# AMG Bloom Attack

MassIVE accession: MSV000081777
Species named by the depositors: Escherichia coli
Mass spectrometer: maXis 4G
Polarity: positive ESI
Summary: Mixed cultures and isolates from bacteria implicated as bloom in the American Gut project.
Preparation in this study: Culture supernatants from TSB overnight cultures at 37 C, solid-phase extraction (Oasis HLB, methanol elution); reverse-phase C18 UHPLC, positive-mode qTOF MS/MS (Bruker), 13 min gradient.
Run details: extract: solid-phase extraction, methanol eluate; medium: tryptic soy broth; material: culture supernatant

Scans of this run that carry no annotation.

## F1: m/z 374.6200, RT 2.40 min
84.0284|6%,
84.0646|7%,
102.0358|8%,
104.0330|9%,
120.0580|6%,
122.0368|3%,
129.0783|7%,
130.0617|7%,
147.0853|13%,
167.0506|63%,
168.0530|6%,
185.0577|31%,
215.0452|11%,
217.0937|16%,
226.1136|8%,
233.0523|38%,
234.0558|5%,
243.0346|5%,
244.1209|100%,
245.1057|13%,
261.0428|4%,
340.0727|3%

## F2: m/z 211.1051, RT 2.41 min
86.0803|8%,
87.0835|1%,
98.0413|2%,
113.0469|1%,
114.0701|3%,
127.0671|1%,
137.0457|1%,
138.1014|4%,
139.1060|1%,
153.0362|1%,
154.0450|11%,
155.0513|1%,
155.1269|2%,
166.0918|1%,
183.1154|8%,
184.1193|2%,
194.0807|1%,
211.1048|100%

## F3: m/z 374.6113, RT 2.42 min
84.0262|8%,
84.0627|7%,
102.0326|8%,
104.0305|9%,
120.0551|5%,
122.0332|3%,
129.0748|8%,
130.0592|7%,
147.0822|14%,
167.0465|69%,
168.0481|5%,
185.0533|33%,
215.0400|11%,
217.0886|19%,
226.1086|8%,
233.0469|40%,
234.0496|3%,
243.0292|4%,
244.1151|100%,
245.0969|15%,
261.0360|4%,
340.0634|3%

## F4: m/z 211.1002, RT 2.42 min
86.0782|15%,
98.0387|5%,
114.0674|3%,
127.0592|1%,
138.0988|5%,
139.1038|1%,
153.0322|1%,
154.0418|9%,
155.0462|2%,
155.1219|3%,
166.0903|1%,
183.1105|10%,
184.1154|1%,
194.0774|1%,
211.1004|100%

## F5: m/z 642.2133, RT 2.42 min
86.0776|3%,
115.0625|12%,
118.0610|4%,
143.0874|6%,
198.0824|14%,
212.0591|4%,
226.0720|29%,
227.0745|4%,
229.0720|4%,
230.0673|4%,
241.0320|3%,
258.0552|4%,
355.0880|12%,
357.1026|7%,
396.1424|4%,
455.1187|4%,
472.1433|100%,
473.1457|22%,
474.1497|4%,
525.1586|9%,
640.2330|4%,
642.2130|15%

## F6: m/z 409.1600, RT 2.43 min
83.0432|15%,
86.0777|14%,
98.0754|6%,
112.0875|8%,
139.0939|49%,
141.1091|6%,
147.0453|6%,
153.0704|33%,
167.0833|28%,
169.0988|29%,
181.0577|6%,
195.0723|64%,
197.0868|37%,
211.0993|6%,
212.0847|6%,
215.0939|100%,
216.0773|11%,
216.0972|7%,
227.0562|5%,
244.0789|22%,
298.1147|49%,
299.1183|7%

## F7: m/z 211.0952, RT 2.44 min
86.0756|17%,
87.0750|1%,
97.0392|1%,
98.0363|6%,
113.0469|1%,
114.0651|3%,
127.0557|2%,
138.0963|5%,
139.1004|1%,
153.0274|1%,
154.0367|12%,
155.0434|1%,
155.1166|3%,
156.1388|1%,
167.0345|1%,
168.0997|1%,
183.1073|11%,
184.1085|1%,
185.1215|1%,
194.0700|1%,
195.0461|2%,
211.0955|100%

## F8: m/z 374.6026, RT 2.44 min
84.0241|7%,
84.0603|14%,
86.0756|5%,
102.0302|7%,
104.0279|12%,
116.0430|14%,
120.0526|10%,
129.0724|9%,
130.0561|9%,
147.0784|19%,
167.0428|66%,
168.0447|6%,
185.0491|37%,
186.0511|5%,
195.0300|5%,
215.0348|10%,
217.0827|19%,
226.1033|11%,
233.0412|47%,
244.1092|100%,
245.0770|12%,
245.0948|13%

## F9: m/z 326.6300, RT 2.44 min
84.0245|7%,
86.0759|38%,
115.0603|4%,
116.0430|2%,
130.0192|15%,
147.0420|22%,
169.0941|25%,
170.0971|2%,
183.1067|4%,
185.1220|44%,
186.1250|4%,
191.1018|5%,
197.0828|16%,
198.0824|3%,
211.0952|5%,
213.1100|19%,
227.0501|16%,
244.0726|100%,
245.0757|10%,
310.1411|14%,
311.1414|3%

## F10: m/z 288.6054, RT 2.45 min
83.0391|3%,
86.0740|25%,
110.0426|100%,
111.0452|6%,
116.0402|74%,
117.0434|4%,
138.0305|5%,
161.0666|4%,
178.0884|25%,
181.0604|2%,
183.1013|3%,
206.0741|3%,
211.0902|2%,
223.0988|36%,
224.1004|5%,
251.0861|48%,
252.0884|6%

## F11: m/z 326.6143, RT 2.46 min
84.0204|8%,
86.0718|37%,
101.0423|2%,
115.0544|4%,
130.0132|15%,
147.0347|23%,
169.0864|23%,
183.0975|3%,
185.1132|42%,
186.1169|4%,
191.0930|4%,
197.0736|14%,
211.0852|3%,
213.1001|18%,
227.0395|15%,
244.0615|100%,
245.0641|10%,
310.1262|13%,
311.1303|2%

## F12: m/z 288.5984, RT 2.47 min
83.0368|3%,
86.0720|22%,
93.0186|2%,
95.0335|3%,
110.0401|100%,
111.0429|5%,
116.0378|71%,
117.0403|4%,
138.0273|4%,
161.0636|4%,
178.0840|25%,
179.0861|3%,
183.0983|3%,
206.0726|3%,
223.0935|40%,
224.0959|4%,
251.0806|44%,
252.0834|6%

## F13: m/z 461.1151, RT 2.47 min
86.0721|4%,
104.0236|2%,
110.0402|17%,
120.0462|2%,
157.0524|14%,
178.0835|7%,
183.0972|2%,
205.0434|15%,
223.0933|7%,
229.0906|100%,
230.0937|11%,
233.0312|5%,
251.0800|17%,
433.1686|2%

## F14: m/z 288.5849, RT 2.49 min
83.0325|3%,
86.0680|26%,
95.0281|2%,
110.0348|100%,
111.0376|6%,
116.0321|79%,
117.0355|4%,
138.0215|4%,
161.0560|4%,
178.0757|19%,
183.0904|3%,
206.0623|2%,
223.0828|45%,
224.0853|5%,
251.0688|54%,
252.0715|8%

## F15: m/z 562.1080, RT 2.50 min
104.0181|12%,
130.0431|8%,
141.0196|2%,
175.0503|7%,
185.0312|10%,
203.0362|7%,
229.0800|100%,
230.0829|12%,
316.0297|9%,
334.0336|2%,
360.0789|15%,
361.0785|3%,
562.1080|4%

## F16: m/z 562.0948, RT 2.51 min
86.0656|2%,
104.0158|12%,
130.0403|9%,
141.0154|3%,
157.0415|3%,
175.0469|7%,
183.0839|3%,
185.0275|11%,
203.0313|8%,
226.0397|3%,
229.0744|100%,
230.0768|13%,
244.0433|2%,
316.0229|10%,
317.0282|2%,
334.0264|2%,
360.0703|16%,
361.0721|3%,
562.0947|3%

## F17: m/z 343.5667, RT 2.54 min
86.0619|5%,
112.0419|15%,
120.0325|10%,
127.0356|10%,
142.0410|33%,
154.0364|3%,
155.0199|8%,
156.0327|17%,
157.0451|5%,
169.0409|18%,
183.0768|6%,
186.0611|14%,
197.0253|10%,
214.0448|38%,
215.0483|4%,
216.0479|3%,
217.0472|5%,
229.0637|100%,
230.0664|11%,
243.0377|4%,
310.0754|3%,
311.0599|11%

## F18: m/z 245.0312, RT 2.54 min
86.0613|1%,
91.0158|1%,
98.0213|4%,
103.0107|1%,
105.0282|2%,
111.9821|1%,
120.0325|34%,
121.0367|2%,
125.0190|1%,
130.9969|1%,
137.0159|1%,
148.0176|2%,
153.0050|6%,
154.0123|41%,
155.0156|2%,
172.0442|5%,
173.0477|1%,
199.0471|1%,
217.0483|8%,
218.0518|2%,
245.0313|100%

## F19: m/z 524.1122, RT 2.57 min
86.0580|15%,
116.0184|29%,
120.0277|5%,
169.0584|68%,
170.0595|6%,
185.0829|22%,
197.0412|98%,
198.0442|10%,
211.0493|6%,
213.0648|23%,
215.0413|8%,
229.0528|5%,
310.0752|42%,
311.0776|6%,
312.0530|100%,
313.0565|17%,
326.0611|7%,
381.1181|13%,
409.0999|31%,
410.1015|7%,
425.0882|7%,
524.1074|9%

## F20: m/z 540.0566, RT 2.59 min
86.0556|25%,
98.0139|4%,
125.9964|5%,
141.0363|8%,
155.0452|12%,
167.0395|4%,
183.0271|8%,
183.0636|17%,
195.0212|5%,
200.0458|74%,
201.0491|9%,
211.0454|12%,
215.0387|100%,
216.0417|12%,
228.0285|18%,
230.0068|4%,
294.0435|4%,
308.0530|10%,
316.0401|9%,
409.0535|5%,
418.0453|6%,
537.0532|7%

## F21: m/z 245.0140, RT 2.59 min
98.0138|10%,
99.0171|2%,
103.0059|2%,
120.0241|56%,
121.0277|4%,
125.0108|1%,
126.0200|1%,
130.9881|2%,
137.0070|1%,
148.0035|1%,
152.9916|5%,
154.0014|39%,
155.0043|3%,
172.0324|4%,
217.0326|9%,
218.0351|2%,
245.0138|100%

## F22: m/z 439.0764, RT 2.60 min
86.0535|30%,
87.0561|2%,
98.0115|3%,
116.0129|19%,
125.9923|3%,
183.0591|47%,
184.0620|5%,
211.0405|100%,
212.0430|11%,
213.0548|4%,
229.0421|37%,
230.0454|5%,
296.0873|4%,
324.0690|57%,
325.0712|9%,
326.0479|35%,
327.0501|6%,
439.0763|67%

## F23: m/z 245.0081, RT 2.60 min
98.0115|14%,
103.0029|2%,
120.0213|61%,
121.0248|4%,
130.9853|2%,
137.0007|2%,
152.9902|6%,
153.9978|37%,
154.9986|2%,
172.0287|4%,
217.0270|9%,
218.0288|2%,
245.0083|100%

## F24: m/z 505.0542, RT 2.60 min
86.0535|6%,
136.0085|19%,
212.9823|2%,
226.0077|4%,
229.0424|100%,
230.0004|18%,
230.0447|11%,
231.0022|2%,
249.0380|10%,
277.0195|3%

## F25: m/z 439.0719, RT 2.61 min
86.0527|40%,
87.0539|2%,
98.0101|6%,
116.0116|22%,
125.9909|2%,
155.0034|2%,
183.0570|47%,
184.0586|6%,
185.0730|3%,
211.0387|100%,
212.0406|10%,
213.0533|7%,
229.0396|36%,
230.0429|5%,
296.0858|3%,
324.0658|55%,
325.0692|8%,
326.0444|36%,
327.0486|5%,
439.0722|72%

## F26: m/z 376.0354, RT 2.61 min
86.0530|6%,
110.0165|2%,
116.0127|4%,
120.0200|34%,
121.0220|4%,
136.0064|4%,
169.0509|2%,
185.0695|4%,
217.0254|19%,
229.0403|100%,
230.0430|9%,
245.0056|20%,
263.0086|3%,
326.0093|2%,
343.0250|3%,
376.0343|27%

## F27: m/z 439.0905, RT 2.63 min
86.0565|61%,
98.0144|6%,
110.0217|4%,
116.0170|37%,
120.0254|7%,
125.9962|6%,
155.0098|4%,
183.0659|63%,
184.0670|8%,
197.0384|6%,
211.0473|100%,
212.0498|10%,
213.0610|9%,
229.0495|60%,
230.0522|6%,
296.1004|4%,
324.0805|60%,
325.0815|5%,
326.0587|47%,
327.0569|8%,
342.0805|8%,
439.0924|74%

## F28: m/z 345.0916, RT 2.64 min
86.0637|24%,
95.0242|3%,
110.0294|100%,
111.0315|5%,
116.0261|31%,
138.0136|4%,
165.9992|6%,
178.0664|30%,
179.0698|4%,
183.0809|7%,
206.0522|4%,
211.0645|3%,
217.0684|6%,
223.0719|52%,
224.0749|4%,
229.0686|61%,
230.0717|8%,
234.0379|5%,
251.0560|78%,
252.0579|8%,
319.0941|4%,
330.0683|3%

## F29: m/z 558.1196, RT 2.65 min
126.0071|2%,
171.0847|3%,
199.0695|4%,
263.0400|31%,
264.0422|5%,
360.0566|100%,
361.0596|22%,
362.0622|2%

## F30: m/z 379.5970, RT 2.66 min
84.0193|27%,
102.0250|43%,
118.0510|100%,
120.0451|41%,
121.0476|11%,
141.0609|15%,
143.0761|55%,
169.0467|15%,
169.0838|13%,
171.0621|39%,
183.0602|25%,
194.0683|11%,
199.0488|26%,
217.0701|75%,
227.0366|50%,
229.0523|25%,
229.0884|11%,
245.0558|74%,
268.0875|43%,
316.0731|14%,
326.0760|17%,
344.0820|74%

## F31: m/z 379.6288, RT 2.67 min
84.0251|26%,
86.0770|12%,
102.0331|35%,
118.0614|100%,
120.0547|48%,
141.0713|14%,
143.0885|67%,
169.0633|19%,
171.0769|40%,
183.0740|12%,
194.0846|15%,
199.0641|25%,
217.0874|82%,
218.0909|13%,
227.0549|62%,
229.0706|31%,
229.1068|12%,
245.0758|92%,
246.0806|15%,
268.1094|41%,
326.1035|22%,
344.1079|77%

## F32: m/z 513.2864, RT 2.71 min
84.0436|7%,
86.0960|4%,
98.0592|3%,
101.0704|4%,
120.0800|17%,
126.0542|5%,
167.1171|3%,
171.1486|28%,
172.1515|3%,
195.1125|6%,
199.1441|15%,
217.1332|14%,
227.1021|6%,
245.1134|100%,
246.1165|11%,
292.1664|5%,
318.1800|3%,
342.1806|11%,
427.2706|4%,
455.2653|12%,
472.2921|4%,
486.2701|3%

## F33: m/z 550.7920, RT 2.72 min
86.0956|4%,
116.0696|4%,
120.0803|5%,
127.0861|6%,
133.0590|4%,
136.0748|36%,
137.0777|4%,
155.0807|23%,
183.1492|13%,
213.0864|10%,
217.1334|19%,
230.1131|100%,
231.1157|12%,
235.1447|17%,
240.1702|4%,
245.1285|10%,
252.1329|5%,
263.1389|9%,
337.2233|13%,
360.1908|4%,
365.2174|21%,
399.2011|4%

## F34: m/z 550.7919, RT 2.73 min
86.0959|4%,
116.0689|4%,
120.0794|6%,
127.0863|5%,
133.0608|3%,
136.0747|30%,
155.0802|19%,
183.1488|11%,
213.0849|9%,
217.1331|16%,
230.1126|100%,
231.1148|11%,
235.1432|16%,
245.1271|10%,
252.1343|3%,
263.1382|8%,
337.2224|12%,
338.2267|4%,
360.1919|4%,
365.2182|19%,
366.2200|5%,
399.2007|5%

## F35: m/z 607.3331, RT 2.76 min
86.0947|8%,
116.0702|5%,
120.0800|6%,
133.0600|5%,
136.0744|23%,
155.0812|16%,
183.1479|12%,
185.1646|12%,
211.1443|4%,
213.0869|8%,
213.1599|12%,
217.1348|14%,
230.1125|100%,
231.1152|10%,
233.1283|4%,
245.1267|5%,
252.1331|5%,
259.1533|4%,
337.2234|10%,
365.2176|10%,
376.2226|5%,
594.3215|5%

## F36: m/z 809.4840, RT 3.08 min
86.0937|29%,
120.0799|21%,
169.1320|16%,
183.1504|16%,
197.1222|17%,
211.1436|25%,
217.1333|29%,
225.1293|16%,
227.1002|17%,
229.1567|43%,
230.1160|16%,
244.1257|19%,
245.1148|22%,
263.1402|29%,
279.1707|19%,
326.2111|16%,
344.1786|46%,
360.1944|42%,
361.1897|18%,
440.2541|19%,
473.2727|100%,
474.2775|22%

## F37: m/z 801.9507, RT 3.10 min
86.0941|7%,
169.1326|7%,
183.1475|7%,
195.1108|7%,
197.1285|7%,
199.1038|6%,
209.0908|6%,
229.1541|9%,
245.1227|7%,
247.1395|11%,
263.1383|46%,
308.1952|9%,
344.1853|11%,
360.1399|8%,
360.1900|100%,
361.1949|25%,
409.2462|10%,
410.2546|7%,
516.8049|8%,
537.2963|6%,
610.3594|6%,
638.3535|10%

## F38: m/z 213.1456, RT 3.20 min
84.9580|7%,
86.0960|7%,
90.9018|5%,
95.0480|11%,
95.0898|7%,
98.0591|8%,
115.0949|6%,
123.0790|7%,
149.9382|7%,
155.1081|6%,
155.1421|4%,
167.1112|4%,
168.0590|7%,
168.1329|6%,
172.0767|11%,
197.0791|8%,
213.1463|100%

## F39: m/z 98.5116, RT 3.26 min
78.0001|7%,
87.0044|100%,
88.0035|13%,
88.0238|14%,
90.9502|5%,
96.0104|69%

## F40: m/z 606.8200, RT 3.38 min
84.0435|11%,
86.0945|7%,
101.0696|8%,
136.0771|60%,
155.0823|22%,
183.1479|17%,
197.1321|8%,
213.0859|9%,
217.1330|14%,
227.1002|9%,
230.1142|100%,
245.1265|15%,
252.1367|10%,
337.2215|27%,
338.2263|8%,
365.2179|35%,
366.2200|11%,
368.2172|10%,
371.2295|7%,
472.2547|7%,
537.2521|9%,
594.3325|17%

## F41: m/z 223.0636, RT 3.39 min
93.0364|92%,
115.0037|65%,
120.0571|68%,
131.9748|78%,
136.0550|49%,
151.0143|49%,
151.0547|89%,
152.0269|97%,
170.0535|62%,
178.9486|62%,
179.1186|76%,
191.0068|57%,
194.9991|59%,
205.1647|49%,
207.0315|89%,
209.0094|100%,
210.9854|49%

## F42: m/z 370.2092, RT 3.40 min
86.0951|16%,
160.0505|10%,
178.0608|46%,
179.0612|4%,
183.1470|18%,
184.1515|4%,
188.0403|3%,
206.0542|32%,
211.1387|7%,
212.1349|3%,
229.1182|3%,
229.1543|66%,
230.1537|6%,
231.0968|3%,
256.1491|3%,
273.1340|100%,
274.1364|21%,
290.1251|3%,
301.1296|61%,
302.1292|13%,
321.1232|3%,
327.9962|3%

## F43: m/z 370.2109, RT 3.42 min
86.0960|18%,
120.0847|5%,
143.0928|5%,
160.0479|9%,
178.0604|31%,
183.1476|13%,
184.0791|5%,
188.0505|7%,
206.0555|31%,
207.0590|7%,
211.1427|15%,
212.0478|5%,
217.0717|5%,
229.1524|53%,
241.1478|7%,
259.1438|6%,
273.1337|100%,
274.1368|17%,
275.1418|5%,
277.0128|5%,
301.1300|57%,
302.1388|18%

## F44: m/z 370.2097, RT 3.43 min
86.0959|22%,
110.1071|16%,
116.0755|12%,
129.0995|15%,
154.0212|15%,
178.0605|44%,
187.0534|13%,
188.0122|20%,
206.0547|28%,
214.0877|16%,
229.1250|15%,
229.1533|25%,
249.1167|15%,
273.0556|13%,
273.1335|100%,
274.1400|18%,
301.0882|12%,
301.1325|46%,
324.1539|14%,
325.0507|12%,
341.1993|14%,
342.1511|12%

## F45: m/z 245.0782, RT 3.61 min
84.9615|3%,
117.0692|4%,
120.0799|12%,
124.0730|3%,
125.9591|6%,
135.9967|8%,
144.0534|4%,
147.0581|4%,
147.1108|4%,
148.1022|3%,
154.0740|7%,
162.0553|3%,
172.0199|5%,
202.9875|4%,
207.0015|4%,
207.8871|3%,
207.9834|3%,
217.0590|4%,
221.0420|4%,
222.8966|4%,
229.0921|4%,
245.0776|100%

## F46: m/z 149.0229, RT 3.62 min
107.9358|8%,
121.0310|11%,
130.0164|9%,
131.8861|7%,
149.0249|100%

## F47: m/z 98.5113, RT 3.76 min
74.9752|14%,
87.0045|58%,
96.0077|100%,
97.0080|14%

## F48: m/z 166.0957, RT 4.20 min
82.0284|19%,
84.9588|72%,
102.9683|11%,
105.0682|11%,
124.0877|83%,
125.9874|14%,
126.0934|10%,
132.9538|11%,
140.9965|10%,
144.0022|12%,
149.9400|9%,
151.1169|17%,
155.9695|18%,
161.8733|7%,
162.0098|20%,
166.0950|100%

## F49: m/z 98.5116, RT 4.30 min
87.0046|46%,
89.0004|16%,
96.0098|100%,
97.0093|11%

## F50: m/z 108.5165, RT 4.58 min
87.0055|21%,
91.0285|10%,
96.0101|100%,
97.0109|24%,
98.0144|12%,
105.0144|27%,
106.0282|18%

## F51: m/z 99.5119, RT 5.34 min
88.0232|7%,
89.0016|7%,
97.0093|100%,
98.0073|19%

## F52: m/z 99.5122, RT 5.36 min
74.9383|21%,
87.0033|21%,
88.0013|44%,
88.0211|46%,
96.0101|29%,
97.0103|100%,
97.0277|29%,
97.9976|85%

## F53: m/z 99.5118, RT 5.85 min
74.9457|10%,
83.0488|7%,
88.0020|23%,
89.0011|6%,
97.0082|100%,
98.0072|11%

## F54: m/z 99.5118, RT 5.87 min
88.0034|34%,
97.0079|100%

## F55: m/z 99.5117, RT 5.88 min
88.0030|14%,
97.0093|100%,
97.1364|17%,
98.0063|15%

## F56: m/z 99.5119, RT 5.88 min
88.0035|40%,
89.0044|15%,
97.0086|100%,
98.0050|24%

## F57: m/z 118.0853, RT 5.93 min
76.9304|9%,
94.9435|11%,
106.0131|4%,
112.9516|6%,
115.9638|5%,
118.0838|100%

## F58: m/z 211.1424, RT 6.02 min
86.1006|7%,
138.1285|6%,
139.0392|5%,
154.0705|17%,
168.0774|13%,
179.9952|6%,
182.1362|11%,
194.1165|6%,
199.0632|7%,
207.9460|8%,
211.1411|100%

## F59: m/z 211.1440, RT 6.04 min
86.0954|22%,
98.0541|5%,
99.0549|7%,
109.9611|7%,
150.0583|4%,
153.0203|7%,
153.1608|17%,
167.1471|10%,
168.0825|10%,
169.0768|7%,
172.0036|9%,
183.1516|15%,
185.9806|6%,
211.1461|100%

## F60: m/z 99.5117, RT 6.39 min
87.0079|14%,
88.0025|27%,
97.0082|100%,
98.0035|9%

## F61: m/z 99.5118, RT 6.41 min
78.9983|7%,
87.0045|12%,
88.0047|16%,
88.0224|5%,
93.9550|5%,
97.0087|100%,
98.0059|13%

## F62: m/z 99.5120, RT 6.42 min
80.0488|5%,
88.0045|22%,
97.0091|100%,
97.1124|4%

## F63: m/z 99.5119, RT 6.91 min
84.0807|6%,
88.0025|24%,
89.0622|11%,
96.9641|12%,
97.0090|100%,
97.0377|18%,
98.0070|37%
